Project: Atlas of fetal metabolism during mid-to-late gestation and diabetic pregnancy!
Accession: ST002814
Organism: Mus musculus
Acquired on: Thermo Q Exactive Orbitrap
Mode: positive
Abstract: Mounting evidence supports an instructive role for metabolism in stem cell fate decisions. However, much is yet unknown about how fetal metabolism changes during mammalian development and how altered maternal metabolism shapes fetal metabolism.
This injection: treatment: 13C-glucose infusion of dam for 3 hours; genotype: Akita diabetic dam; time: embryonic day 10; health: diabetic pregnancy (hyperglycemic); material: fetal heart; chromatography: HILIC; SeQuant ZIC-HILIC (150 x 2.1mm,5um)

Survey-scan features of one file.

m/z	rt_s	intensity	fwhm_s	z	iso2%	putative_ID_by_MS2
467.2801	90	1.0e6	17	-	-
972.4844	90	1.0e6	17	2	-
900.5688	90	8.6e5	19	1	-
419.3166	90	7.7e5	22	-	-
383.7652	90	7.3e5	14	-	-
966.5634	90	7.2e5	19	-	-
830.5720	90	7.0e5	25	-	-
834.6017	90	5.6e5	22	-	-
623.5009	90	5.6e5	22	-	-
576.3711	90	5.3e5	14	-	-
419.7758	90	5.2e5	24	-	-
102.0636	90	4.9e5	19	-	-
458.4213	90	4.7e5	16	-	-
444.3330	90	4.3e5	24	-	-
632.3966	90	3.2e5	14	-	-
563.5524	93	1.8e8	24	1	8
170.1180	93	1.4e7	27	1	-
188.1287	93	1.2e7	27	1	-	C9H18NO3+
347.2911	93	1.1e7	27	1	-
766.5559	93	6.0e6	22	1	-
466.1766	93	5.3e6	22	1	-
390.3222	93	5.1e6	22	1	-
916.5636	93	4.9e6	19	1	-
153.0914	93	4.5e6	27	-	-
284.2953	93	4.0e6	30	1	-
758.5709	93	3.7e6	25	1	-	PC 34:2, C42H80NO8P [M+H]+
280.2114	93	3.4e6	11	-	-
282.2282	93	2.9e6	16	-	-
135.0809	93	2.3e6	27	-	-
280.3189	93	1.9e6	16	-	-
732.5548	93	1.8e6	22	1	-
282.3352	93	1.8e6	19	-	-
373.2957	93	1.7e6	19	-	-
760.5858	93	1.7e6	22	1	-
299.2591	93	1.5e6	24	-	-
282.1588	93	1.3e6	24	-	-
171.1020	93	1.2e6	33	-	-
362.7597	93	1.2e6	22	2	-
297.2441	93	1.1e6	22	-	-
451.1655	93	1.1e6	19	-	-
786.6025	93	9.9e5	24	1	-
730.5395	93	9.9e5	19	1	-
563.9048	93	9.4e5	24	-	-
449.3750	93	9.0e5	25	-	-
282.3268	93	9.0e5	35	-	-
282.2146	93	8.5e5	22	-	-
282.3140	93	8.1e5	24	-	-
625.5169	93	8.1e5	30	-	-
336.3116	93	7.9e5	19	-	-
667.9515	93	7.5e5	17	-	-
189.1127	93	7.5e5	24	-	-
934.5734	93	7.3e5	22	-	-
362.2910	93	7.2e5	19	-	-
152.1074	93	6.9e5	27	-	-
464.1974	93	6.7e5	19	-	-
247.2427	93	6.5e5	27	-	-
452.3944	93	6.3e5	27	-	-
426.3437	93	6.1e5	19	-	-
465.3699	93	6.0e5	19	-	-
380.3379	93	5.5e5	30	-	-
292.2854	93	5.3e5	22	-	-
724.9681	93	5.3e5	17	-	-
324.2907	93	5.2e5	19	-	-
488.3600	93	5.0e5	19	-	-
336.3268	93	4.9e5	19	-	-
279.1598	93	4.1e5	27	-	-
140.8864	93	4.1e5	19	-	-
438.3797	93	3.4e5	16	-	-
282.2796	96	4.1e8	30	1	2
561.5368	96	8.3e7	22	1	-
298.2746	96	4.0e7	24	1	2
299.3062	96	2.0e7	30	1	3	C18H39N2O+
559.5212	96	1.4e7	22	1	-
611.5373	96	5.9e6	22	1	8
387.1939	96	4.7e6	24	1	16
330.2645	96	3.6e6	27	1	-
280.3881	96	3.5e6	24	1	-
609.5216	96	3.2e6	22	1	-
334.2513	96	2.7e6	27	1	34
265.2533	96	2.1e6	27	-	-
125.0966	96	1.7e6	27	-	-
468.1929	96	1.6e6	22	-	-
393.2159	96	1.5e6	24	-	-
416.2291	96	1.5e6	16	-	-
764.5437	96	1.5e6	22	1	-
308.2953	96	1.3e6	24	-	-
442.3386	96	1.2e6	24	-	-
355.2851	96	1.2e6	19	-	-
280.2190	96	1.2e6	16	-	-
627.5317	96	1.2e6	19	1	-
107.0862	96	1.2e6	24	-	-
375.3113	96	1.1e6	19	-	-
467.3857	96	1.1e6	27	1	-
607.5060	96	1.0e6	22	-	-
280.2000	96	1.0e6	19	-	-
357.3008	96	9.8e5	24	-	-
332.2358	96	9.7e5	24	-	-
288.2538	96	9.5e5	11	-	-
271.2275	96	9.4e5	19	-	-
332.1502	96	8.9e5	19	-	-
70.5692	96	8.5e5	30	-	-
386.2098	96	8.3e5	16	-	-
196.1702	96	7.8e5	22	-	-
730.4222	96	7.2e5	16	-	-
392.3381	96	7.2e5	22	-	-
280.2894	96	7.1e5	19	-	-
932.5588	96	7.1e5	13	-	-
296.3935	96	7.0e5	22	-	-
111.0810	96	6.9e5	32	-	-
563.1892	96	6.8e5	24	-	-
914.5477	96	6.5e5	13	-	-
286.2384	96	6.0e5	22	-	-
585.3760	96	6.0e5	22	-	-
280.3018	96	5.9e5	24	-	-
133.1015	96	5.6e5	33	-	-
313.2857	96	5.4e5	19	-	-
432.2392	96	5.3e5	30	-	-
617.5990	96	5.1e5	11	-	-
558.4224	96	5.1e5	22	-	-
484.3849	96	5.1e5	19	-	-
284.2589	96	4.9e5	16	-	-
123.1173	96	4.5e5	35	-	-
313.2385	96	4.5e5	16	-	-
72.0443	96	4.5e5	11	-	-
728.4063	96	4.3e5	11	-	-
278.1868	96	4.3e5	27	-	-
348.3116	96	4.1e5	38	-	-
395.2134	96	3.9e5	22	-	-
352.3220	96	3.5e5	11	-	-
280.2641	98	5.3e8	24	1	2	C18H34NO+
296.2590	98	1.1e8	24	1	2	C18H34NO2+
278.2487	98	8.9e7	22	1	4
404.2078	98	7.3e7	22	1	4	C22H30NO6+
297.2906	98	3.8e7	27	1	2
294.2434	98	3.6e7	22	1	-
387.1811	98	2.1e7	22	1	4
263.2376	98	1.4e7	24	1	-	C18H31O+
310.2383	98	1.0e7	22	1	-	C18H32NO3+
537.5369	98	9.3e6	24	1	8	C34H69N2O2+
256.2640	98	8.1e6	27	1	-
243.1836	98	6.1e6	30	2	-
403.1761	98	4.3e6	24	1	-
595.5426	98	3.3e6	19	1	-
295.2751	98	3.2e6	22	1	-
245.2270	98	3.2e6	22	1	-
316.2125	98	2.9e6	19	1	-
579.5476	98	2.5e6	19	1	-
577.5318	98	2.4e6	22	1	-
270.2435	98	2.3e6	22	-	-
535.5214	98	2.2e6	24	1	-
282.2959	98	2.1e6	22	-	-
485.3596	98	2.0e6	19	1	-
282.1506	98	2.0e6	27	1	-
593.5264	98	2.0e6	19	1	-
261.2220	98	1.9e6	22	-	-
300.2903	98	1.7e6	24	1	-
267.1235	98	1.6e6	22	-	-
279.2330	98	1.5e6	22	-	-
557.5058	98	1.5e6	19	1	-
359.2546	98	1.3e6	24	-	-
575.5158	98	1.2e6	19	1	-
282.3425	98	1.1e6	22	-	-
70.0653	98	1.1e6	27	-	-
382.2804	98	1.0e6	19	-	-
282.2457	98	1.0e6	35	-	-
198.1858	98	1.0e6	27	-	-
184.1701	98	9.8e5	24	-	-
684.4485	98	9.4e5	16	-	-
329.2805	98	9.2e5	19	-	-
327.2649	98	8.1e5	19	-	-
500.3805	98	7.9e5	24	-	-
83.0855	98	7.8e5	22	-	-
304.1761	98	7.7e5	19	-	-
81.0696	98	7.4e5	11	-	-
269.2117	98	7.3e5	16	-	-
340.2700	98	6.9e5	19	-	-
591.5112	98	6.7e5	22	-	-
210.1859	98	6.4e5	24	-	-
282.2185	98	5.8e5	24	-	-
224.2016	98	5.7e5	19	-	-
376.3429	98	5.2e5	19	-	-
212.2014	98	5.2e5	27	-	-
385.1655	98	4.9e5	19	-	-
118.0657	98	4.8e5	13	-	-
71.0856	98	4.7e5	24	-	-
341.3170	98	4.4e5	19	-	-
305.2594	98	4.1e5	14	-	-
431.3642	98	3.9e5	22	-	-
318.2409	98	3.9e5	36	-	-
404.4219	98	3.5e5	16	-	-
584.3828	98	3.2e5	22	-	-
219.1878	101	2.5e7	19	1	-
419.1710	101	1.2e7	22	1	4	C22H27O8+
316.2853	101	9.5e6	22	1	-	C18H38NO3+
312.2539	101	9.1e6	24	1	-
316.3216	101	7.0e6	27	1	-
420.2026	101	6.8e6	19	1	-
314.2695	101	6.0e6	24	1	-
292.2277	101	3.8e6	24	1	-
308.2225	101	3.7e6	22	-	-
